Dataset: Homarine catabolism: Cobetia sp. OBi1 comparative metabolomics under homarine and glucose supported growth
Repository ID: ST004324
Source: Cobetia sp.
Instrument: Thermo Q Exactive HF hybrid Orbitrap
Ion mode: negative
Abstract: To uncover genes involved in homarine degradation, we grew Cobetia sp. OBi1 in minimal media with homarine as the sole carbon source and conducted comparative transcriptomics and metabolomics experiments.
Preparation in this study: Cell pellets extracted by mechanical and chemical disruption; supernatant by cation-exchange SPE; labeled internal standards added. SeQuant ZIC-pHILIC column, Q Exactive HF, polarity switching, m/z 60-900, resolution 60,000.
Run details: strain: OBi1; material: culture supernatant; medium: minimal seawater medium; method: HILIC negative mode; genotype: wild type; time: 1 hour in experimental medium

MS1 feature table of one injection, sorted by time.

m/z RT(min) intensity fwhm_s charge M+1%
84.019 11.94 1.1e5 12 - -
228.089 11.94 1.1e5 13 - -
166.062 11.94 1.1e5 9 - -
108.039 11.94 1.1e5 8 - -
200.094 11.94 9.5e4 10 - -
140.965 11.94 8.2e4 45 - -
228.981 11.95 1.1e5 25 - -
203.094 11.97 1.1e5 29 - -
406.903 11.97 1.0e5 6 - -
188.939 11.97 7.0e4 7 - -
124.020 11.97 5.2e4 8 - -
138.019 11.98 2.6e5 39 - -
182.009 12.00 2.5e5 19 - -
227.129 12.00 1.1e5 27 - -
113.024 12.00 7.7e4 10 - -
123.019 12.00 7.6e4 36 - -
158.016 12.05 1.1e5 51 - -
339.201 12.05 7.3e4 11 - -
94.029 12.08 1.9e5 28 - -
110.043 12.08 1.1e5 83 - -
206.163 12.08 8.5e4 15 - -
164.046 12.10 1.1e5 23 - -
212.018 12.10 9.2e4 14 - -
135.030 12.10 9.1e4 41 - -
160.062 12.10 8.5e4 25 - -
243.100 12.10 8.2e4 10 - -
283.630 12.11 8.2e4 19 - -
144.975 12.11 7.1e4 37 - -
180.958 12.13 9.6e4 27 - -
228.932 12.13 6.6e4 12 - -
191.094 12.14 9.5e4 45 - -
276.932 12.14 9.1e4 23 - -
214.081 12.18 4.1e5 31 - -
61.001 12.18 2.6e5 12 - -
406.903 12.18 8.5e4 29 - -
117.928 12.18 8.3e4 52 - -
80.011 12.19 1.6e5 179 - -
258.922 12.19 1.5e5 49 - -
162.019 12.19 1.2e5 17 - -
63.961 12.19 7.5e4 9 - -
158.072 12.21 7.6e4 8 - -
297.154 12.21 7.2e4 17 - -
82.960 12.21 7.1e4 10 - -
109.941 12.21 5.3e4 10 - -
181.014 12.22 2.2e5 22 - -
135.067 12.22 9.7e4 35 - -
84.019 12.22 9.2e4 16 - -
245.013 12.22 8.0e4 16 - -
205.073 12.22 8.0e4 11 - -
358.881 12.22 7.3e4 23 - -
188.939 12.22 6.9e4 17 - -
473.284 12.22 6.9e4 9 - -
412.059 12.22 6.9e4 6 - -
189.078 12.24 2.9e5 11 - -
89.013 12.24 1.7e5 19 - -
174.067 12.24 1.0e5 18 - -
255.100 12.24 7.3e4 6 - -
152.035 12.26 8.4e4 38 - -
222.915 12.26 8.0e4 26 - -
178.062 12.26 6.5e4 15 - -
138.977 12.29 7.6e4 21 - -
135.035 12.29 6.4e4 24 - -
143.071 12.29 5.3e4 8 - -
159.067 12.30 4.2e5 5 - -
147.067 12.30 3.2e5 11 - -
162.067 12.30 2.4e5 9 - -
210.079 12.30 1.6e5 27 - -
228.089 12.30 1.4e5 36 - -
164.082 12.30 1.3e5 6 - -
200.094 12.30 1.1e5 15 - -
188.057 12.30 1.0e5 8 - -
204.089 12.30 9.8e4 8 - -
241.085 12.30 6.1e4 10 - -
195.906 12.30 5.7e4 6 - -
230.105 12.30 5.6e4 18 - -
105.045 12.32 4.9e5 44 - -
122.035 12.32 4.2e5 5 - -
66.009 12.32 4.0e5 5 - -
150.067 12.32 3.9e5 13 - -
133.051 12.32 3.4e5 11 - -
175.062 12.32 2.9e5 11 - -
177.078 12.32 2.4e5 5 - -
90.009 12.32 2.2e5 6 - -
161.046 12.32 1.8e5 6 - -
96.056 12.32 1.8e5 19 - -
76.987 12.32 1.7e5 4 - -
184.063 12.32 1.2e5 30 - -
174.078 12.32 1.1e5 18 - -
76.003 12.32 9.1e4 11 - -
176.083 12.32 6.7e4 10 - -
147.030 12.32 5.6e4 4 - -
103.003 12.33 2.5e5 15 - -
206.010 12.33 8.2e4 15 - -
159.030 12.33 6.9e4 6 - -
61.027 12.35 8.3e4 33 - -
473.084 12.35 6.2e4 10 - -
339.200 12.38 6.8e4 24 - -
591.249 12.40 3.2e5 13 - -
397.114 12.40 8.9e4 8 - -
146.024 12.40 7.7e4 19 - -
